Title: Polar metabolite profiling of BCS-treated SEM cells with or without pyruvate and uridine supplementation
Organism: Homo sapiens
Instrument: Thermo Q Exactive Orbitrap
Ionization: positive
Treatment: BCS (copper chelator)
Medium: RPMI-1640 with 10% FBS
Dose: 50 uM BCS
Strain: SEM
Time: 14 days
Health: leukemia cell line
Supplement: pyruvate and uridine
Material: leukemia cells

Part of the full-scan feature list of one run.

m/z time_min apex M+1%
768.544 1.81 1.2e7 50
391.282 1.81 1.1e7 32
752.549 1.81 5.7e6 45
766.528 1.81 4.9e6 53
149.023 1.81 4.0e6 11
724.521 1.81 3.1e6 55
794.561 1.81 2.3e6 46
684.195 1.81 1.6e6 59
610.178 1.81 9.0e5 55
81.393 1.81 8.5e5 -
864.635 1.81 6.1e5 -
808.578 1.83 3.0e7 50
834.595 1.83 9.4e6 53
836.604 1.83 8.5e6 58
806.562 1.83 8.1e6 56
832.579 1.83 7.7e6 56
794.598 1.83 5.3e6 54
84.508 1.83 4.7e6 -
796.613 1.83 3.9e6 58
780.545 1.83 3.2e6 44
718.532 1.83 2.4e6 45
856.574 1.83 2.0e6 46
858.590 1.83 1.9e6 63
90.066 1.83 1.6e6 -
830.564 1.83 1.5e6 58
89.842 1.83 1.5e6 -
860.606 1.83 1.4e6 52
740.517 1.83 1.3e6 36
84.284 1.83 1.2e6 -
854.559 1.83 1.2e6 60
312.325 1.83 1.1e6 -
371.313 1.83 1.0e6 27
86.951 1.83 9.9e5 -
279.158 1.83 9.1e5 -
90.177 1.83 9.1e5 -
89.953 1.83 7.2e5 -
818.598 1.83 7.1e5 -
824.609 1.83 7.1e5 48
758.212 1.83 6.5e5 52
702.535 1.83 6.4e5 -
760.575 1.85 9.5e7 47
786.592 1.85 6.0e7 51
810.593 1.85 3.7e7 50
732.548 1.85 3.2e7 44
758.560 1.85 2.7e7 47
782.561 1.85 2.1e7 52
784.576 1.85 1.4e7 45
442.035 1.85 1.2e7 18
746.564 1.85 9.4e6 47
744.549 1.85 5.3e6 46
772.576 1.85 4.9e6 46
746.601 1.85 4.7e6 46
730.533 1.85 4.4e6 49
768.580 1.85 4.4e6 47
474.007 1.85 3.5e6 22
718.568 1.85 3.4e6 35
87.399 1.85 2.9e6 -
766.565 1.85 2.8e6 62
756.544 1.85 2.8e6 49
796.576 1.85 2.4e6 55
84.620 1.85 2.2e6 -
744.585 1.85 2.1e6 53
792.582 1.85 2.0e6 53
81.394 1.85 1.6e6 -
800.608 1.85 1.5e6 54
772.612 1.85 1.5e6 55
399.248 1.85 1.4e6 27
754.528 1.85 1.4e6 37
87.510 1.85 1.4e6 -
780.581 1.85 1.3e6 54
720.546 1.85 1.3e6 64
798.591 1.85 1.2e6 74
716.552 1.85 1.1e6 46
742.532 1.85 1.1e6 33
804.546 1.85 1.1e6 56
822.593 1.85 1.1e6 47
84.507 1.85 1.0e6 -
125.000 1.85 1.0e6 -
87.734 1.85 8.1e5 -
446.991 1.85 7.3e5 -
775.631 1.85 7.2e5 -
764.514 1.85 7.2e5 -
466.173 1.85 6.4e5 -
87.397 1.85 6.4e5 -
338.340 1.85 6.1e5 -
788.607 1.88 3.8e7 49
105.033 1.88 7.4e6 11
706.531 1.88 7.4e6 43
774.591 1.88 4.6e6 48
704.517 1.88 2.1e6 40
87.623 1.88 1.6e6 -
421.315 1.88 1.5e6 32
401.205 1.88 1.4e6 28
720.582 1.88 1.3e6 50
352.319 1.88 1.2e6 25
776.572 1.88 8.4e5 -
692.551 1.88 8.0e5 42
700.565 1.88 6.3e5 -
163.075 1.90 5.7e7 11
393.284 1.90 3.2e7 21
343.152 1.90 2.4e7 22
376.257 1.90 1.4e7 21
434.310 1.90 3.3e6 27
352.158 1.90 2.5e6 14
77.038 1.90 2.3e6 -
388.210 1.90 1.8e6 34
475.086 1.90 1.5e6 22
470.066 1.90 1.5e6 30
327.007 1.90 1.0e6 -
820.615 1.90 7.8e5 -
149.059 1.93 2.7e8 11
315.121 1.93 1.1e8 21
332.148 1.93 8.2e7 20
360.179 1.93 1.8e7 21
105.033 1.93 1.2e7 5
118.065 1.93 7.8e6 9
184.073 1.93 4.8e6 6
311.184 1.93 4.4e6 22
441.124 1.93 1.8e6 35
717.584 1.93 6.3e5 -
337.103 1.95 1.3e6 -
373.173 1.95 1.3e6 -
171.138 1.95 1.1e6 -
329.003 1.95 1.1e6 -
774.628 1.95 8.7e5 -
293.195 1.95 7.5e5 -
453.367 1.95 7.3e5 48
703.568 1.98 2.5e7 47
701.551 1.98 2.4e6 37
813.677 1.98 2.2e6 55
862.617 1.98 1.8e6 56
218.138 1.98 1.3e6 -
78.174 1.98 1.2e6 -
675.535 1.98 1.1e6 51
105.031 1.98 9.6e5 -
279.179 1.98 6.1e5 -
239.127 2.00 5.6e6 13
358.366 2.00 1.4e6 24
731.600 2.00 1.0e6 50
384.293 2.00 6.6e5 -
689.551 2.00 6.2e5 -
101.059 2.00 6.0e5 -
228.195 2.02 9.9e6 14
211.169 2.02 7.4e5 -
193.158 2.02 6.7e5 -
191.164 2.02 6.4e5 -
280.136 2.02 6.1e5 -
264.078 2.05 5.2e6 15
309.226 2.05 2.1e6 14
192.138 2.05 1.5e6 -
296.130 2.05 9.4e5 20
299.232 2.05 8.2e5 -
524.370 2.07 4.9e6 26
217.106 2.07 1.5e6 -
272.221 2.07 1.4e6 16
254.211 2.07 1.3e6 19
242.175 2.07 1.2e6 -
214.180 2.07 9.4e5 -
356.012 2.07 8.2e5 -
815.690 2.07 6.9e5 39
335.105 2.10 1.5e7 16
160.042 2.10 1.1e7 7
176.070 2.10 5.3e6 10
251.185 2.10 4.6e6 12
380.162 2.10 2.0e6 21
211.096 2.10 1.9e6 -
522.354 2.10 1.4e6 34
295.210 2.10 1.2e6 -
357.086 2.10 7.9e5 -
496.338 2.12 2.8e6 27
163.132 2.12 1.1e6 -
250.062 2.12 9.9e5 -
473.081 2.12 6.1e5 24
216.195 2.15 2.2e6 14
237.169 2.17 1.5e6 -
476.304 2.17 7.7e5 -
309.125 2.17 7.7e5 19
520.331 2.17 6.2e5 -
226.180 2.20 7.6e7 14
244.190 2.20 4.7e7 14
198.185 2.20 3.6e6 12
180.174 2.20 2.9e6 11
289.248 2.20 2.8e6 17
266.172 2.20 2.1e6 -
208.169 2.20 1.8e6 16
287.232 2.20 1.5e6 20
163.148 2.20 1.1e6 -
227.164 2.20 8.4e5 -
181.158 2.20 7.2e5 -
180.102 2.20 6.1e5 -
228.159 2.22 7.4e6 13
302.242 2.22 1.6e6 17
432.278 2.22 9.5e5 -
236.047 2.22 8.4e5 -
243.206 2.22 7.2e5 -
459.066 2.25 1.1e7 24
193.143 2.25 2.7e6 -
388.252 2.25 1.3e6 -
122.096 2.25 1.3e6 -
343.294 2.25 8.7e5 21
344.226 2.27 1.6e6 -
135.101 2.27 1.4e6 -
212.164 2.30 1.1e7 13
230.174 2.30 5.3e6 13
184.169 2.30 6.7e5 -
300.200 2.32 4.1e6 11
222.031 2.32 3.5e6 11
283.174 2.32 2.5e6 -
427.093 2.32 1.3e6 -
190.118 2.32 1.2e6 -
239.148 2.35 2.3e7 11
192.159 2.35 1.6e7 9
256.175 2.35 6.1e6 10
198.149 2.35 4.9e6 11
239.066 2.35 3.1e6 10
445.050 2.35 2.7e6 21
238.082 2.35 2.1e6 11
216.159 2.35 1.5e6 -
400.242 2.35 1.1e6 20
365.007 2.35 7.4e5 -
240.159 2.35 7.0e5 -
521.082 2.37 4.9e6 29
431.034 2.37 1.1e6 18
133.086 2.37 7.8e5 -
195.122 2.40 1.5e7 9
212.149 2.40 9.1e5 -
114.091 2.55 3.8e6 -
167.081 2.57 2.1e6 9
138.091 2.67 2.2e6 9
172.133 2.70 1.0e6 -
151.096 2.75 7.6e6 7
168.123 2.75 1.9e6 6
166.097 2.85 1.3e6 -
521.082 2.90 2.9e6 -
304.299 2.90 1.2e6 21
166.097 2.98 2.7e6 10
102.055 3.00 1.1e6 -
144.982 3.00 1.1e6 -
183.076 3.00 6.8e5 -
155.081 3.03 6.6e5 7
158.117 3.05 6.0e5 -
123.055 3.10 3.6e6 7
417.019 3.15 1.8e6 19
156.065 3.25 8.4e5 7
170.117 3.28 1.1e6 10
482.904 3.33 1.3e6 22
910.843 3.35 6.5e5 -
311.072 3.48 1.3e6 12
252.109 3.50 7.5e5 14
270.315 3.50 6.3e5 21
289.091 3.53 9.9e6 14
127.039 3.53 7.1e6 6
185.092 3.53 4.7e6 9
450.931 3.55 1.1e7 17
101.071 3.55 3.7e6 5
466.905 3.55 3.6e6 15
878.869 3.55 2.7e6 34
873.914 3.57 1.7e6 36
130.159 3.57 8.2e5 -
170.081 3.62 3.4e6 9
127.086 3.67 2.4e6 6
101.071 3.67 1.4e6 -
478.951 3.67 8.7e5 -
479.943 3.72 8.0e5 22
232.154 3.77 1.8e6 13
477.948 3.79 4.8e6 -
114.091 3.84 8.3e5 -
445.976 4.01 9.5e7 18
410.938 4.01 1.2e6 19
118.086 4.01 1.1e6 -
172.060 4.04 2.7e6 9
130.159 4.06 7.2e5 -
180.086 4.11 1.4e6 7
257.076 4.26 4.6e6 12
130.159 4.26 8.0e5 -
118.086 4.31 1.1e6 -
114.091 4.41 7.7e5 -
136.062 4.45 9.3e6 5
117.085 4.50 8.0e5 -
220.117 4.62 3.4e6 -
114.066 4.65 2.4e6 5
289.054 4.65 1.4e6 14
117.085 4.67 1.8e6 -
148.060 4.84 9.0e5 -
176.113 4.89 6.6e6 -
88.075 4.89 6.1e5 -
114.091 4.92 7.2e5 -
176.113 4.99 1.7e7 -
88.075 5.02 1.8e6 3
129.104 5.09 1.2e7 -
166.086 5.09 1.1e7 10
120.081 5.09 4.7e6 1
128.101 5.09 8.1e5 -
176.113 5.11 2.4e7 -
175.110 5.11 2.0e6 -
149.059 5.21 1.2e6 -
130.159 5.26 2.4e6 8
158.117 5.36 4.6e6 8
129.104 5.36 2.6e6 -
140.107 5.41 6.9e5 10
414.004 5.53 1.6e8 18
809.971 5.53 1.1e7 36
378.967 5.53 1.8e6 16
86.096 5.53 1.6e6 -
118.086 5.67 7.1e5 -
353.115 5.70 4.6e6 16
415.096 5.72 7.8e5 20
364.987 5.75 2.1e6 16
367.003 5.75 7.6e5 15
138.116 5.75 7.1e5 -
168.011 5.77 2.6e6 8
351.009 5.77 2.1e6 -
336.022 5.77 6.8e5 -
337.030 5.80 4.0e6 15
301.048 5.80 1.9e6 12
319.019 5.80 1.1e6 14
335.014 5.80 7.8e5 -
212.095 5.82 5.2e6 7
418.959 5.82 4.3e6 16
127.061 5.82 2.8e6 4
814.927 5.82 1.8e6 38
434.933 5.85 1.1e6 16
204.123 5.87 4.9e6 9
112.050 5.87 7.1e5 -
171.113 5.92 1.6e6 -
114.091 5.97 8.8e5 -
226.180 5.97 6.3e5 -
171.112 5.99 1.8e6 10
228.195 5.99 8.8e5 16
118.086 6.02 4.3e7 0
119.089 6.02 2.4e6 2
132.102 6.07 2.8e7 7
86.096 6.07 7.4e6 6
120.065 6.07 4.4e6 -
138.116 6.07 9.2e5 -
139.119 6.09 2.9e7 0
92.110 6.09 7.1e6 -
176.139 6.09 6.0e5 -
86.096 6.12 8.7e6 5
133.072 6.12 8.5e5 -
150.058 6.21 4.4e6 -
120.065 6.24 6.3e6 4
130.159 6.24 1.8e6 9
102.055 6.31 8.1e6 5
133.032 6.31 3.5e6 -
188.070 6.36 5.9e6 12
205.097 6.36 4.9e6 12
133.032 6.39 3.8e6 6
156.072 6.41 2.5e7 -
150.058 6.41 9.3e6 6
138.048 6.41 8.4e6 -
109.063 6.41 1.3e6 -
114.091 6.41 8.7e5 -
100.112 6.41 6.5e5 -
158.068 6.44 1.2e6 -
155.069 6.44 1.1e6 -
171.113 6.69 1.9e6 -
102.128 6.76 1.5e6 7
113.107 6.76 1.3e6 6
152.056 6.76 1.2e6 5
104.070 6.86 6.9e5 5
158.154 6.97 1.2e6 9
129.102 6.99 2.2e6 7
203.139 6.99 7.8e5 10
120.065 7.04 5.7e6 4
185.092 7.07 1.3e6 9
74.096 7.09 1.3e6 -
173.201 7.09 1.0e6 -
165.051 7.09 7.1e5 11
219.097 7.14 1.3e6 9
404.959 7.14 7.1e5 17
234.076 7.14 6.0e5 10
124.100 7.17 8.3e6 -
88.112 7.17 3.2e6 6
388.985 7.17 2.4e6 17
257.076 7.17 2.0e6 10
130.050 7.17 9.0e5 -
182.048 7.17 7.8e5 -
139.050 7.17 7.3e5 -
174.076 7.17 6.4e5 -
190.107 7.17 6.3e5 -
122.084 7.19 7.8e6 -
118.086 7.19 7.2e6 6
77.091 7.19 2.6e6 -
282.082 7.19 2.3e6 11
217.081 7.19 1.2e6 10
72.081 7.19 1.0e6 -
337.030 7.19 1.0e6 15
275.087 7.19 8.1e5 15
367.003 7.19 7.7e5 14
230.186 7.22 7.7e5 18
75.075 7.29 1.8e6 -
88.075 7.29 1.3e6 -
116.066 7.29 9.5e5 -
156.102 7.29 8.1e5 11
121.081 7.32 1.1e6 -
116.070 7.34 1.8e8 0
122.084 7.34 3.3e7 -
117.074 7.34 1.0e7 2
70.065 7.34 4.7e6 7
